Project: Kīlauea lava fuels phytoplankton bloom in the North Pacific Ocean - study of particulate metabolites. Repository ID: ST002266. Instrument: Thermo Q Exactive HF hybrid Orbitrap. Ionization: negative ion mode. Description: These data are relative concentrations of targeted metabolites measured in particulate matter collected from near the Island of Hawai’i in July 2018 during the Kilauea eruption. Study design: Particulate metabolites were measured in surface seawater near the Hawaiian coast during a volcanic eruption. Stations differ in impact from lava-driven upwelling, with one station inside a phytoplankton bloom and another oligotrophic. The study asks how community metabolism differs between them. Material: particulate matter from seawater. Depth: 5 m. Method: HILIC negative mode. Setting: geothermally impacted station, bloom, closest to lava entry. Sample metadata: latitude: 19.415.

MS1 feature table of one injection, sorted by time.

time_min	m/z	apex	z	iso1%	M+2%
20.94	111.9364	6.8e4	-	-	-
20.96	192.9720	2.4e5	-	-	-
20.96	95.9791	7.7e4	-	-	-
20.99	143.1069	2.1e5	-	-	-
20.99	98.0237	1.3e5	-	-	-
20.99	123.0554	1.1e5	-	-	-
20.99	270.0662	8.9e4	-	-	-
20.99	194.9054	5.0e4	-	-	-
21.00	212.8346	9.0e4	-	-	-
21.02	61.0359	1.8e5	-	-	-
21.02	190.9183	1.2e5	-	-	-
21.02	129.0548	6.3e4	-	-	-
21.04	61.0099	1.3e5	-	-	-
21.05	234.9473	9.0e4	-	-	-
21.07	60.8695	3.3e5	-	-	-
21.07	61.0019	2.1e5	-	-	-
21.07	238.8702	1.2e5	-	-	-
21.08	114.9351	3.2e5	-	-	-
21.08	214.0803	2.1e5	-	-	-
21.08	233.1546	7.7e4	-	-	-
21.11	60.9474	2.1e5	-	-	-
21.11	250.9226	8.1e4	-	-	-
21.13	68.0129	2.7e5	-	-	-
21.13	122.0350	2.5e5	-	-	-
21.13	92.0243	1.8e5	-	-	-
21.13	121.0510	1.4e5	-	-	-
21.13	118.0401	1.3e5	-	-	-
21.13	105.0448	1.1e5	-	-	-
21.13	95.0240	9.8e4	-	-	-
21.13	199.1698	6.3e4	-	-	-
21.13	129.0548	5.7e4	-	-	-
21.14	227.7335	1.3e5	-	-	-
21.14	112.9845	9.8e4	-	-	-
21.14	171.1384	9.0e4	-	-	-
21.14	234.8723	8.5e4	-	-	-
21.14	172.9763	8.2e4	-	-	-
21.16	117.0397	9.7e4	-	-	-
21.19	114.9352	3.5e5	-	-	-
21.19	125.8991	2.5e5	-	-	-
21.19	61.0269	1.8e5	-	-	-
21.19	155.9996	1.2e5	-	-	-
21.19	237.8716	8.8e4	-	-	-
21.20	264.9433	1.3e5	-	-	-
21.20	167.0204	9.9e4	-	-	-
21.25	60.9741	1.5e5	-	-	-
21.27	145.0512	1.8e5	-	-	-
21.27	92.9589	8.4e4	-	-	-
21.28	61.0094	1.4e5	-	-	-
21.28	130.0402	1.3e5	-	-	-
21.28	131.0354	1.2e5	-	-	-
21.30	256.2366	7.9e4	-	-	-
21.30	152.0345	7.6e4	-	-	-
21.31	246.9782	9.6e4	-	-	-
21.31	228.0700	9.4e4	-	-	-
21.31	283.6297	7.1e4	-	-	-
21.31	129.0547	6.4e4	-	-	-
21.33	61.1146	3.8e5	-	-	-
21.33	105.9349	2.6e5	-	-	-
21.33	162.9761	1.1e5	-	-	-
21.33	135.9818	7.5e4	-	-	-
21.34	60.9570	1.8e5	-	-	-
21.34	261.9133	8.1e4	-	-	-
21.36	114.9352	3.7e5	-	-	-
21.36	214.0805	2.3e5	-	-	-
21.36	60.9742	1.4e5	-	-	-
21.39	60.9673	2.1e5	-	-	-
21.40	60.9796	1.3e5	-	-	-
21.42	130.9827	2.1e5	-	-	-
21.42	60.9664	1.9e5	-	-	-
21.42	95.9791	8.1e4	-	-	-
21.42	237.8714	7.6e4	-	-	-
21.42	212.8345	6.7e4	-	-	-
21.44	140.9646	2.4e5	-	-	-
21.44	60.8695	2.3e5	-	-	-
21.44	61.0044	1.4e5	-	-	-
21.44	133.0175	6.3e4	-	-	-
21.47	118.9653	2.6e5	-	-	-
21.47	61.0094	1.2e5	-	-	-
21.47	139.9372	1.1e5	-	-	-
21.47	227.7374	9.7e4	3	58	-
21.48	109.9410	1.6e5	-	-	-
21.48	249.9707	8.8e4	-	-	-
21.48	61.0063	8.3e4	-	-	-
21.50	100.9846	1.3e5	-	-	-
21.53	138.0664	3.6e5	-	-	-
21.53	108.0556	2.4e5	-	-	-
21.53	201.0780	2.1e5	-	-	-
21.53	144.0559	2.0e5	-	-	-
21.53	171.0671	2.0e5	-	-	-
21.53	175.0258	1.5e5	-	-	-
